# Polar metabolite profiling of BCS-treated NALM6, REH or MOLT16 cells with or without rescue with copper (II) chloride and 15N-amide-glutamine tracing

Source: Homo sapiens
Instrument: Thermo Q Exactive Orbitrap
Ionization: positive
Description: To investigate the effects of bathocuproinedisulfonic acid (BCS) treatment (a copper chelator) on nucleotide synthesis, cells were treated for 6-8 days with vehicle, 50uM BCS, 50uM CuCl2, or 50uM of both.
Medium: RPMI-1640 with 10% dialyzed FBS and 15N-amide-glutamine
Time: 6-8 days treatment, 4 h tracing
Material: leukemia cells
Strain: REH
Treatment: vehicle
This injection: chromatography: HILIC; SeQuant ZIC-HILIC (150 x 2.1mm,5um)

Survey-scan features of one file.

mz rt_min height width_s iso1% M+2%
724.522 1.72 1.4e6 37 53 21
794.600 1.74 6.7e6 23 51 -
103.087 1.74 4.5e6 43 - -
814.628 1.74 4.2e6 34 - -
834.598 1.74 3.9e6 23 58 -
140.082 1.74 3.0e6 69 - -
137.082 1.74 1.8e6 75 - -
750.535 1.74 1.8e6 34 45 -
772.578 1.74 1.5e6 31 48 -
856.578 1.74 1.5e6 20 59 -
745.591 1.74 1.0e6 23 - -
760.578 1.77 4.2e7 31 48 14
786.595 1.77 2.6e7 29 48 -
746.603 1.77 1.5e7 34 45 14
85.076 1.77 1.4e7 24 - -
808.581 1.77 1.3e7 23 56 -
810.596 1.77 1.3e7 23 48 -
758.563 1.77 1.1e7 23 49 -
782.564 1.77 1.0e7 23 54 -
734.566 1.77 8.7e6 32 - -
768.584 1.77 8.5e6 23 47 27
784.579 1.77 8.0e6 25 51 -
812.611 1.77 5.6e6 25 41 -
836.608 1.77 4.8e6 23 51 -
796.615 1.77 4.3e6 23 42 19
806.565 1.77 4.1e6 19 46 -
720.586 1.77 4.1e6 34 - -
832.582 1.77 4.0e6 23 51 -
101.071 1.77 3.6e6 37 - -
792.585 1.77 3.1e6 22 50 -
112.087 1.77 2.9e6 30 - -
768.547 1.77 2.9e6 37 51 27
772.615 1.77 2.5e6 22 42 -
830.567 1.77 2.1e6 19 52 -
766.568 1.77 1.6e6 22 45 -
820.617 1.77 1.6e6 20 43 -
780.548 1.77 1.5e6 22 61 -
774.594 1.77 1.5e6 29 46 -
818.603 1.77 1.5e6 19 45 -
766.531 1.77 1.5e6 23 45 -
744.551 1.77 1.5e6 38 - -
858.593 1.77 1.4e6 19 55 -
111.092 1.77 1.4e6 43 - -
854.563 1.77 1.4e6 19 56 -
110.071 1.77 1.3e6 46 - -
718.535 1.77 1.2e6 34 51 -
87.399 1.77 1.2e6 23 - -
748.519 1.77 1.1e6 26 - -
860.609 1.77 1.1e6 20 58 -
822.633 1.77 1.1e6 32 60 -
736.573 1.77 1.0e6 32 - -
84.620 1.77 9.0e5 31 - -
706.534 1.79 4.1e6 31 47 10
746.568 1.79 2.4e6 38 46 16
752.551 1.79 1.3e6 40 44 -
756.547 1.79 1.2e6 23 44 -
732.551 1.82 1.4e7 31 47 -
718.571 1.82 5.3e6 31 46 -
744.588 1.82 2.4e6 31 - -
815.632 1.82 2.1e6 34 50 14
384.771 1.82 1.2e6 22 56 -
700.568 1.82 1.1e6 19 - -
136.087 1.82 1.0e6 68 - -
184.074 1.82 1.0e6 32 - -
862.622 1.82 1.0e6 32 58 -
149.060 1.84 7.0e6 7 - -
124.087 1.87 8.9e7 18 6 -
376.258 1.87 3.4e6 22 23 -
312.100 1.87 1.1e6 19 - -
125.084 1.87 9.5e5 7 - -
284.069 1.87 9.5e5 17 - -
393.285 1.89 7.2e6 19 23 4
311.184 1.89 2.2e6 15 19 -
434.311 1.89 1.7e6 16 18 -
442.036 1.89 1.7e6 23 - -
149.060 1.91 1.0e7 23 10 -
703.570 1.91 5.3e6 31 45 11
735.570 1.91 3.8e6 34 - -
721.590 1.91 1.8e6 37 27 -
692.554 1.91 1.7e6 31 - -
730.535 1.91 1.7e6 23 - -
243.182 1.91 1.2e6 19 30 -
360.179 1.91 1.2e6 22 28 -
474.009 1.91 1.1e6 29 - -
239.128 1.91 1.0e6 23 14 -
774.630 1.91 1.0e6 35 - -
680.517 1.91 9.5e5 20 46 -
315.122 1.94 2.9e6 29 20 -
332.148 1.94 2.8e6 26 22 -
163.076 1.94 2.5e6 31 11 -
81.045 1.99 1.9e6 19 - -
112.087 2.01 2.1e6 43 - -
335.105 2.09 2.1e6 19 17 -
160.043 2.09 1.5e6 22 - -
524.372 2.09 1.3e6 26 - -
496.340 2.09 9.3e5 24 26 -
101.071 2.11 2.2e6 52 - -
228.195 2.11 2.0e6 55 - -
98.071 2.13 1.0e7 15 - -
244.190 2.13 1.7e6 30 16 -
226.180 2.16 3.0e6 27 14 -
459.067 2.26 1.6e6 13 25 11
239.149 2.40 1.6e6 12 13 -
192.160 2.43 2.6e6 13 10 -
195.123 2.45 3.5e6 15 7 -
239.066 2.45 2.1e6 9 - -
167.082 2.60 3.4e6 28 - -
155.082 2.95 1.5e6 22 7 -
123.056 2.98 1.7e6 15 7 -
85.076 3.02 1.0e7 7 4 -
101.071 3.02 1.9e6 50 - -
246.169 3.07 1.9e6 21 13 -
192.087 3.10 3.8e6 16 7 -
185.092 3.40 5.0e6 19 9 -
85.076 3.44 1.2e7 23 5 -
170.081 3.44 2.5e6 18 8 -
87.092 3.44 1.6e6 41 - -
113.071 3.49 9.5e6 9 - -
477.949 3.49 3.9e6 61 17 -
232.154 3.49 2.4e6 25 11 -
878.872 3.52 1.7e6 21 34 34
873.917 3.57 2.4e6 22 35 -
316.040 3.59 9.5e5 42 - -
466.906 3.62 2.0e6 25 15 17
450.932 3.66 6.2e6 25 16 13
168.066 3.69 1.2e6 17 7 -
343.112 3.76 1.4e6 25 15 -
113.071 3.86 2.7e6 13 - -
445.977 3.93 7.1e7 67 19 13
284.069 3.93 4.7e6 100 - -
410.939 3.93 1.2e6 64 20 -
335.105 3.93 8.9e5 44 - -
85.076 3.95 3.9e6 17 - -
257.076 3.95 1.4e6 52 - -
124.087 3.98 5.3e7 82 0 -
180.087 3.98 5.1e6 33 8 -
301.102 3.98 1.7e6 25 14 -
101.071 4.00 2.3e6 15 - -
112.087 4.00 1.6e6 26 - -
136.062 4.08 7.5e6 7 - -
136.062 4.17 9.0e6 15 5 82
841.942 4.17 9.1e5 54 39 32
83.060 4.20 1.1e6 9 - -
143.082 4.22 2.6e6 16 7 -
218.139 4.29 1.6e6 26 - -
241.027 4.34 4.0e6 19 10 4
117.085 4.41 2.2e6 19 - -
289.054 4.56 7.5e6 23 13 2
176.114 4.58 4.1e6 9 - -
85.076 4.58 3.7e6 12 3 -
481.048 4.58 2.1e6 10 22 9
98.071 4.61 8.1e6 10 - -
83.060 4.61 1.3e6 35 - -
81.045 4.61 1.2e6 15 - -
140.082 4.61 1.2e6 10 - -
123.079 4.61 9.5e5 9 - -
222.097 4.68 1.6e6 4 - -
364.988 4.70 2.7e6 7 23 8
85.076 4.78 1.8e6 6 - -
176.114 4.83 1.6e7 13 - -
129.105 4.83 1.0e7 13 - -
98.071 4.83 6.1e6 16 5 -
166.086 4.85 1.0e7 22 10 -
120.081 4.85 4.5e6 26 7 -
85.076 4.85 2.7e6 4 - -
222.097 4.87 4.5e6 6 - -
83.060 4.87 1.1e6 17 - -
309.064 4.87 9.5e5 42 14 -
481.048 4.90 1.9e6 25 - -
176.114 4.92 1.6e7 12 - -
129.105 4.92 1.0e7 10 - -
175.110 4.92 1.2e6 23 - -
81.045 4.92 1.1e6 13 - -
220.118 4.95 1.6e6 78 11 -
148.061 4.95 1.1e6 41 - -
89.997 4.97 1.0e6 17 - -
89.997 5.04 9.3e5 9 - -
222.097 5.07 8.6e6 6 9 -
221.113 5.07 2.0e6 6 - -
337.030 5.07 1.9e6 170 - -
112.087 5.07 1.3e6 13 - -
140.082 5.07 1.2e6 26 - -
185.092 5.07 1.0e6 6 - -
113.071 5.07 9.3e5 6 - -
136.062 5.07 9.2e5 17 - -
89.997 5.19 1.1e6 10 - -
173.092 5.24 2.9e6 22 8 -
88.076 5.24 1.0e6 19 - -
83.060 5.24 9.4e5 10 7 -
85.076 5.26 2.6e6 7 5 -
139.119 5.31 5.3e6 9 - -
255.043 5.36 5.6e6 22 11 -
92.110 5.36 1.2e6 10 - -
125.090 5.38 2.9e6 12 - -
83.060 5.38 1.1e6 10 - -
139.119 5.43 7.9e6 7 - -
86.096 5.43 2.7e6 22 - -
89.997 5.43 1.3e6 10 - -
414.004 5.45 1.3e8 77 17 8
809.974 5.45 2.7e7 77 36 23
